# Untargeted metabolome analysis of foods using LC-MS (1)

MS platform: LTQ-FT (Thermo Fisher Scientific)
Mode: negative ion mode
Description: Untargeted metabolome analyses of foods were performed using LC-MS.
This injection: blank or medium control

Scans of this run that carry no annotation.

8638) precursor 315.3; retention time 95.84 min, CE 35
(126.8, 133) / (233.1, 110)
(253.3, 4387) / (271.2, 486)
(272.2, 142) / (281.5, 122)
(297.3, 10000)

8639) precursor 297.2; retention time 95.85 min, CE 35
(182.9, 5605) / (184.0, 947)
(197.0, 428) / (198.0, 526)
(225.3, 919) / (233.2, 546)
(251.2, 317) / (252.2, 291)
(253.4, 10000) / (261.8, 1201)
(279.2, 5674) / (279.9, 263)
(281.0, 272) / (297.2, 725)

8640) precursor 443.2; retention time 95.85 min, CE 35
(277.3, 814) / (311.4, 840)
(335.5, 1401) / (337.5, 833)
(339.4, 1210) / (352.6, 822)
(353.4, 2388) / (375.2, 1669)
(387.4, 10000) / (388.4, 817)
(389.5, 2368) / (406.7, 1932)
(424.7, 4370) / (425.3, 5923)

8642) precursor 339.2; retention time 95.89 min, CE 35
(183.1, 5620) / (183.9, 676)
(197.0, 602) / (198.0, 314)
(245.4, 279) / (271.3, 2090)
(275.3, 317) / (295.2, 618)
(303.2, 284) / (307.4, 334)
(311.3, 599) / (321.3, 10000)
(323.4, 1431) / (339.3, 731)

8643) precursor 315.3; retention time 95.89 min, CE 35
(121.3, 206) / (188.0, 215)
(225.2, 325) / (226.6, 276)
(253.3, 7397) / (257.1, 583)
(269.1, 535) / (271.1, 648)
(279.2, 483) / (281.5, 653)
(297.3, 10000) / (298.3, 252)
(299.2, 834) / (301.4, 374)

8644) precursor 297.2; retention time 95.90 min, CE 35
(170.1, 314) / (181.2, 134)
(183.0, 5078) / (184.1, 1064)
(197.1, 572) / (198.0, 576)
(225.1, 822) / (237.3, 171)
(251.0, 202) / (253.2, 10000)
(262.0, 947) / (279.2, 4312)
(281.0, 165) / (297.3, 751)

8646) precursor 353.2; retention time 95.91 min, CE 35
(195.1, 236) / (229.3, 366)
(241.3, 400) / (259.3, 977)
(269.1, 416) / (281.6, 344)
(283.1, 833) / (285.4, 542)
(295.3, 224) / (309.2, 615)
(310.3, 249) / (317.2, 619)
(335.4, 10000) / (337.2, 2280)

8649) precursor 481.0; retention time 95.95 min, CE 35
(169.0, 1346) / (219.0, 2009)
(281.0, 5029) / (281.9, 988)
(331.2, 2715) / (366.9, 2050)
(394.3, 1797) / (412.0, 1566)
(434.7, 1368) / (435.5, 1367)
(437.5, 1144) / (449.4, 2783)
(462.4, 1277) / (463.4, 10000)

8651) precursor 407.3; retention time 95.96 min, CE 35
(311.1, 113) / (329.4, 129)
(343.3, 382) / (389.3, 10000)

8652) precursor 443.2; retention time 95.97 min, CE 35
(292.9, 737) / (335.4, 1177)
(353.4, 1925) / (387.4, 10000)
(388.4, 2070) / (389.4, 3303)
(390.6, 794) / (394.3, 759)
(397.3, 1335) / (407.5, 1500)
(415.3, 853) / (424.8, 3264)
(425.5, 1466) / (426.7, 668)

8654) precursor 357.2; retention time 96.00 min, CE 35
(171.1, 334) / (229.3, 317)
(257.3, 321) / (263.3, 252)
(269.3, 277) / (271.2, 337)
(285.3, 403) / (297.1, 440)
(313.3, 302) / (321.2, 334)
(323.2, 281) / (338.2, 218)
(339.3, 10000) / (341.3, 2314)

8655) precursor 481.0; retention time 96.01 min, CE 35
(210.9, 1404) / (219.1, 3167)
(229.0, 1194) / (231.1, 2240)
(281.0, 7593) / (331.0, 7212)
(374.5, 1225) / (434.5, 1393)
(435.5, 3489) / (437.4, 2296)
(443.2, 1681) / (449.5, 5146)
(462.0, 1619) / (463.2, 10000)
